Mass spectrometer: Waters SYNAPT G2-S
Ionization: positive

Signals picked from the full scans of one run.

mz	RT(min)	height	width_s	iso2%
317.137	10.63	4.0e2	116	-
427.208	10.63	4.0e2	37	-
507.362	10.63	4.0e2	20	-
114.092	10.63	3.9e2	239	-
190.098	10.63	3.4e2	35	-
343.172	10.63	3.1e2	56	-
389.251	10.63	2.2e2	20	-
831.666	10.68	3.1e2	21	-
752.778	10.68	2.9e2	41	-
431.257	10.68	2.7e2	21	-
239.089	10.76	7.4e2	271	-
152.118	10.76	7.0e2	174	-
108.081	10.76	5.4e2	113	-
612.182	10.76	4.7e2	80	-
179.118	10.76	4.5e2	81	-
663.461	10.76	3.8e2	57	-
291.159	10.76	2.7e2	17	-
553.380	10.82	2.5e3	13	-
125.091	10.82	1.2e3	68	-
255.119	10.82	7.2e2	28	-
285.131	10.82	6.4e2	68	-
153.103	10.82	5.2e2	81	-
259.152	10.82	4.3e2	61	-
684.202	10.82	3.7e2	70	-
199.094	10.82	3.5e2	60	-
172.112	10.82	3.5e2	36	-
257.100	10.82	3.3e2	32	-
556.859	10.82	3.2e2	88	-
190.134	10.82	3.2e2	85	-
388.395	10.82	2.8e2	36	-
734.814	10.90	5.2e2	36	-
719.517	10.90	5.2e2	128	-
149.108	10.90	4.9e2	198	-
262.180	10.90	3.8e2	173	-
279.093	10.96	1.7e3	210	-
405.172	10.96	8.9e2	238	-
282.280	10.96	8.0e2	15	-
226.159	10.96	6.9e2	93	-
259.115	10.96	5.8e2	150	-
150.977	10.96	5.2e2	186	-
231.124	10.96	4.6e2	36	-
139.087	10.96	4.2e2	93	-
383.316	10.96	3.3e2	32	-
152.083	10.96	3.2e2	45	-
259.095	10.96	3.1e2	28	-
289.068	10.96	3.1e2	81	-
354.893	10.96	3.0e2	76	-
495.338	10.96	2.9e2	45	-
485.383	10.96	2.8e2	28	-
194.130	10.96	2.8e2	36	-
588.808	10.96	2.5e2	56	-
465.171	10.96	2.5e2	32	-
464.861	10.96	2.2e2	28	-
230.142	11.02	1.2e3	145	-
779.150	11.02	1.2e3	48	-
285.204	11.02	8.1e2	238	-
187.095	11.02	6.8e2	194	-
193.132	11.02	5.6e2	170	-
402.358	11.02	5.2e2	65	-
329.230	11.02	5.1e2	65	-
504.848	11.02	4.1e2	28	-
167.081	11.02	3.9e2	45	-
299.110	11.02	3.6e2	48	-
582.399	11.10	1.7e3	13	-
332.331	11.10	1.3e3	218	-
779.144	11.10	1.3e3	36	72
187.093	11.10	5.5e2	32	-
718.825	11.10	4.9e2	28	-
155.155	11.10	3.0e2	36	-
802.797	11.15	1.1e3	48	-
758.218	11.15	9.2e2	32	52
691.492	11.15	7.4e2	36	-
135.003	11.15	6.3e2	190	-
333.150	11.15	5.2e2	129	-
229.068	11.15	4.7e2	222	-
489.192	11.15	4.2e2	93	-
293.172	11.15	4.1e2	157	-
789.637	11.15	3.9e2	76	-
504.844	11.15	3.9e2	100	-
493.224	11.15	3.5e2	45	-
421.330	11.15	3.3e2	45	-
404.825	11.15	2.7e2	17	-
261.109	11.23	1.5e3	263	-
360.243	11.23	1.5e3	251	-
780.152	11.23	1.0e3	48	-
313.163	11.23	5.5e2	36	-
834.745	11.23	5.5e2	28	-
656.793	11.23	4.8e2	105	-
280.097	11.23	4.1e2	68	-
692.834	11.23	3.4e2	85	-
624.845	11.23	3.3e2	78	-
152.022	11.23	3.1e2	113	-
488.873	11.23	3.1e2	48	-
665.296	11.23	3.0e2	48	-
161.018	11.23	2.8e2	56	-
200.238	11.23	2.5e2	56	-
546.815	11.23	2.4e2	36	-
634.873	11.29	7.7e2	43	-
135.092	11.29	5.6e2	89	-
682.796	11.29	5.3e2	88	-
251.126	11.29	4.5e2	92	-
159.092	11.29	4.1e2	40	-
161.107	11.29	3.3e2	65	-
261.073	11.29	2.9e2	21	-
175.099	11.29	2.7e2	36	-
123.941	11.29	2.6e2	35	-
611.421	11.37	2.5e3	15	-
383.126	11.37	7.7e2	20	-
734.806	11.37	7.1e2	80	-
304.299	11.37	6.9e2	60	-
609.442	11.37	6.7e2	12	-
201.111	11.37	6.0e2	198	-
207.097	11.37	5.1e2	25	-
449.197	11.37	4.9e2	150	-
373.219	11.37	4.5e2	69	-
376.217	11.37	4.4e2	166	-
302.078	11.37	4.1e2	133	-
118.065	11.37	3.7e2	146	-
137.072	11.37	3.5e2	113	-
134.097	11.37	2.9e2	60	-
258.141	11.37	2.9e2	60	-
126.087	11.37	2.4e2	40	-
122.097	11.43	1.6e3	230	-
367.152	11.43	9.9e2	23	-
469.384	11.43	8.8e2	28	-
787.581	11.43	7.0e2	45	-
770.848	11.43	4.7e2	113	-
134.072	11.43	4.5e2	170	-
817.671	11.43	4.3e2	23	-
166.109	11.43	3.7e2	146	-
677.474	11.43	3.4e2	15	-
227.955	11.43	2.4e2	45	-
317.120	11.49	2.5e3	242	-
201.073	11.49	1.3e3	238	-
233.078	11.49	9.8e2	206	-
163.098	11.49	7.8e2	76	-
708.805	11.49	5.4e2	68	-
402.354	11.49	5.1e2	33	-
167.118	11.49	4.4e2	78	-
471.286	11.49	4.2e2	32	-
147.092	11.49	3.9e2	194	-
614.810	11.49	3.9e2	96	-
438.857	11.49	3.8e2	61	-
350.253	11.49	3.4e2	20	-
380.897	11.49	3.1e2	80	-
231.099	11.49	3.1e2	68	-
243.120	11.57	1.1e3	235	-
381.109	11.57	9.3e2	133	-
111.092	11.57	7.9e2	198	-
443.304	11.57	5.2e2	52	-
277.107	11.57	4.4e2	25	-
136.049	11.57	3.3e2	68	-
178.159	11.57	3.1e2	56	-
138.092	11.57	3.0e2	76	-
399.306	11.57	2.7e2	43	-
357.115	11.57	2.3e2	20	-
375.213	11.62	1.7e3	238	-
165.115	11.62	7.3e2	28	-
788.587	11.62	4.7e2	53	-
771.606	11.62	4.7e2	45	-
289.068	11.62	4.5e2	113	-
789.595	11.62	4.1e2	130	-
220.112	11.62	3.8e2	45	-
465.176	11.62	3.1e2	23	-
661.456	11.62	2.9e2	28	-
353.097	11.62	2.7e2	80	-
180.101	11.62	2.7e2	40	-
640.445	11.70	1.4e3	28	-
677.442	11.70	9.1e2	25	-
289.126	11.70	7.5e2	231	-
638.467	11.70	5.4e2	16	-
245.136	11.70	5.1e2	113	-
435.167	11.70	4.5e2	49	-
124.923	11.70	3.3e2	105	-
191.129	11.70	3.3e2	121	-
631.115	11.70	3.0e2	56	-
138.055	11.70	2.9e2	93	-
342.862	11.70	2.6e2	40	-
745.582	11.70	2.3e2	25	-
230.248	11.76	1.3e3	226	-
640.438	11.76	1.3e3	23	-
441.107	11.76	1.0e3	36	-
174.083	11.76	8.3e2	88	-
144.081	11.76	7.6e2	205	-
831.680	11.76	5.4e2	81	-
402.358	11.76	4.6e2	80	-
235.130	11.76	2.6e2	36	-
747.542	11.76	2.2e2	45	-
425.134	11.84	1.3e3	36	-
315.178	11.84	1.1e3	255	-
493.119	11.84	6.6e2	28	-
259.150	11.84	4.2e2	40	-
167.079	11.84	4.0e2	41	-
120.081	11.84	3.6e2	56	-
787.594	11.84	3.6e2	36	-
457.345	11.84	3.2e2	36	-
269.209	11.84	2.5e2	20	-
123.092	11.90	1.5e3	233	-
174.128	11.90	1.2e3	231	-
485.301	11.90	1.0e3	36	-
389.094	11.90	9.6e2	45	-
175.133	11.90	7.7e2	48	-
815.698	11.90	4.5e2	56	-
509.095	11.90	4.3e2	52	-
181.109	11.90	2.6e2	33	-
156.081	11.90	2.5e2	48	-
208.145	11.90	2.2e2	23	-
179.064	11.96	1.2e3	242	-
469.327	11.96	1.2e3	20	-
331.209	11.96	9.5e2	153	-
110.072	11.96	8.7e2	222	-
333.095	11.96	7.8e2	93	-
149.083	11.96	5.5e2	128	-
430.242	11.96	5.2e2	110	-
546.825	11.96	4.6e2	32	-
353.078	11.96	3.8e2	56	-
303.103	11.96	3.4e2	93	-
327.382	11.96	3.2e2	73	-
192.114	11.96	2.8e2	20	-
415.105	11.96	2.8e2	40	-
125.083	12.04	2.5e3	213	-
273.094	12.04	1.8e3	226	-
361.146	12.04	1.6e3	226	-
109.077	12.04	7.2e2	223	-
669.462	12.04	7.1e2	21	-
359.204	12.04	4.0e2	121	-
409.270	12.04	3.4e2	28	-
103.076	12.09	5.1e2	201	-
337.237	12.09	4.2e2	20	-
194.129	12.09	4.1e2	88	-
217.082	12.09	2.2e2	25	-
356.192	12.09	1.8e2	28	-
645.070	12.09	1.8e2	25	-
355.153	12.17	9.8e2	21	-
377.120	12.17	7.7e2	125	-
371.127	12.17	5.2e2	16	-
227.126	12.17	5.0e2	121	-
734.814	12.17	4.0e2	25	-
691.484	12.17	3.3e2	53	-
551.627	12.17	2.4e2	56	-
138.103	12.23	1.2e3	218	-
301.162	12.23	1.2e3	223	-
136.113	12.23	9.4e2	206	-
831.680	12.23	5.4e2	41	-
274.098	12.23	3.5e2	40	-
705.529	12.23	3.1e2	25	-
163.123	12.31	4.2e2	20	-
747.565	12.31	4.1e2	56	-
151.098	12.31	3.9e2	40	-
264.844	12.31	3.9e2	136	-
286.951	12.31	3.7e2	206	-
388.393	12.31	3.7e2	49	-
672.764	12.31	3.6e2	33	-
190.134	12.31	3.4e2	85	-
299.182	12.31	3.2e2	93	-
243.941	12.31	2.9e2	23	-
136.076	12.31	2.5e2	28	-
217.145	12.31	2.4e2	32	-
638.214	12.37	1.6e3	12	-
271.151	12.37	1.1e3	226	-
355.070	12.37	9.2e2	15	-
258.279	12.37	7.6e2	235	-
277.103	12.37	5.2e2	65	-
262.112	12.37	3.9e2	76	-
614.811	12.37	3.7e2	23	-
165.103	12.37	3.3e2	145	-
155.155	12.37	2.8e2	41	-
130.066	12.43	5.8e2	213	-
318.124	12.43	4.9e2	93	-
229.069	12.43	4.1e2	36	-
333.153	12.43	4.0e2	48	-
377.210	12.43	4.0e2	85	-
347.130	12.43	3.9e2	93	-
371.203	12.43	2.6e2	36	-
150.103	12.51	7.5e2	218	-
698.985	12.51	5.3e2	16	-
373.221	12.51	4.9e2	52	-
343.172	12.51	4.2e2	85	-
195.123	12.51	4.0e2	93	-
114.894	12.51	3.2e2	130	-
161.108	12.51	3.1e2	60	-
620.303	12.51	2.5e2	20	-
137.108	12.56	1.1e3	90	-
421.146	12.56	5.2e2	211	-
139.098	12.56	4.9e2	145	-
635.315	12.56	4.0e2	20	-
284.331	12.56	4.0e2	73	-
175.098	12.56	3.5e2	25	-
353.208	12.56	3.3e2	113	-
624.844	12.56	3.1e2	41	-
395.889	12.56	2.2e2	36	-
429.239	12.64	1.4e3	88	-
162.103	12.64	8.0e2	133	-
630.354	12.64	6.8e2	25	-
384.847	12.64	4.9e2	43	-
654.982	12.64	4.4e2	28	-
665.295	12.64	3.3e2	41	-
149.023	12.64	3.2e2	89	-
625.362	12.64	3.2e2	28	-
168.114	12.64	3.1e2	49	-
291.158	12.64	2.6e2	60	-
158.097	12.70	1.2e3	226	-
271.188	12.70	1.1e3	218	-
605.297	12.70	1.0e3	20	-
600.669	12.70	9.1e2	28	-
166.098	12.70	8.2e2	198	-
634.647	12.70	7.4e2	24	-
425.131	12.70	6.2e2	48	-
593.690	12.70	5.9e2	25	-
640.306	12.70	5.7e2	25	-
571.317	12.70	5.0e2	17	-
606.299	12.70	4.8e2	20	-
139.124	12.70	4.8e2	223	-
329.193	12.70	4.6e2	136	-
275.891	12.70	3.9e2	25	-
167.080	12.70	3.9e2	68	-
576.978	12.70	3.6e2	28	-
779.147	12.70	3.0e2	17	-
134.096	12.70	2.8e2	28	-
125.108	12.78	1.5e3	223	-
326.378	12.78	1.1e3	239	-
585.996	12.78	1.0e3	15	-
590.623	12.78	8.9e2	28	-
579.349	12.78	8.2e2	24	-
705.505	12.78	6.9e2	40	-
236.166	12.78	6.9e2	48	-
565.990	12.78	6.7e2	20	-
274.170	12.78	6.3e2	101	-
610.625	12.78	6.3e2	25	-
151.123	12.78	5.8e2	125	-
287.146	12.78	5.4e2	33	-
581.003	12.78	4.6e2	28	-
614.982	12.78	4.6e2	24	-
585.295	12.78	3.8e2	32	-
192.174	12.78	3.6e2	45	-
286.310	12.78	3.3e2	37	-
557.093	12.78	3.0e2	28	-
556.643	12.84	9.7e2	20	-
536.978	12.84	9.2e2	17	-
581.273	12.84	6.6e2	57	-
808.903	12.84	5.7e2	24	-
830.916	12.84	5.0e2	25	-
601.273	12.84	4.7e2	57	-
822.423	12.84	4.7e2	40	-
177.114	12.84	4.2e2	24	-
164.144	12.84	3.7e2	170	-
551.317	12.90	1.0e3	12	-
354.284	12.90	8.5e2	158	-
749.443	12.90	7.7e2	24	-
570.625	12.90	6.9e2	28	-
575.946	12.90	6.5e2	45	-
527.626	12.90	5.9e2	20	-
561.272	12.90	5.7e2	20	-
727.426	12.90	5.6e2	37	-
414.269	12.90	5.3e2	117	-
691.389	12.90	5.3e2	24	-
313.235	12.90	5.1e2	85	-
421.235	12.90	3.9e2	40	-
164.107	12.90	3.4e2	68	-
757.931	12.90	3.3e2	20	-
535.325	12.90	3.1e2	15	-
658.788	12.90	2.6e2	41	-
245.099	12.98	1.2e3	238	-
735.421	12.98	7.6e2	15	-
215.089	12.98	7.6e2	230	-
255.122	12.98	6.8e2	25	-
521.967	12.98	5.8e2	33	-
661.891	12.98	5.5e2	17	-
369.296	12.98	5.1e2	32	-
180.113	12.98	5.0e2	194	-
337.233	12.98	5.0e2	65	-
713.406	12.98	4.8e2	17	-
317.137	12.98	3.5e2	20	-
251.124	12.98	3.2e2	65	-
133.076	12.98	3.1e2	53	-
742.363	13.03	1.0e3	32	-
764.373	13.03	9.7e2	20	-
761.568	13.03	8.7e2	28	-
152.119	13.03	6.7e2	76	-
778.400	13.03	6.6e2	37	-
745.594	13.03	5.9e2	77	-
333.333	13.03	4.6e2	32	-
832.682	13.03	4.1e2	130	-
178.133	13.03	3.9e2	101	-
172.112	13.03	3.8e2	73	-
690.348	13.11	1.3e3	20	-
698.336	13.11	1.1e3	21	-
720.349	13.11	1.0e3	25	-
734.375	13.11	9.0e2	25	-
112.896	13.11	7.4e2	133	-
756.381	13.11	6.6e2	17	-
786.390	13.11	6.3e2	37	-
107.967	13.11	6.0e2	77	-
243.941	13.11	5.5e2	32	-
803.649	13.11	5.3e2	117	-
449.198	13.11	4.7e2	85	-
107.061	13.11	4.6e2	146	-
303.105	13.11	3.8e2	97	-
771.608	13.11	3.5e2	36	-
190.108	13.11	3.3e2	117	-
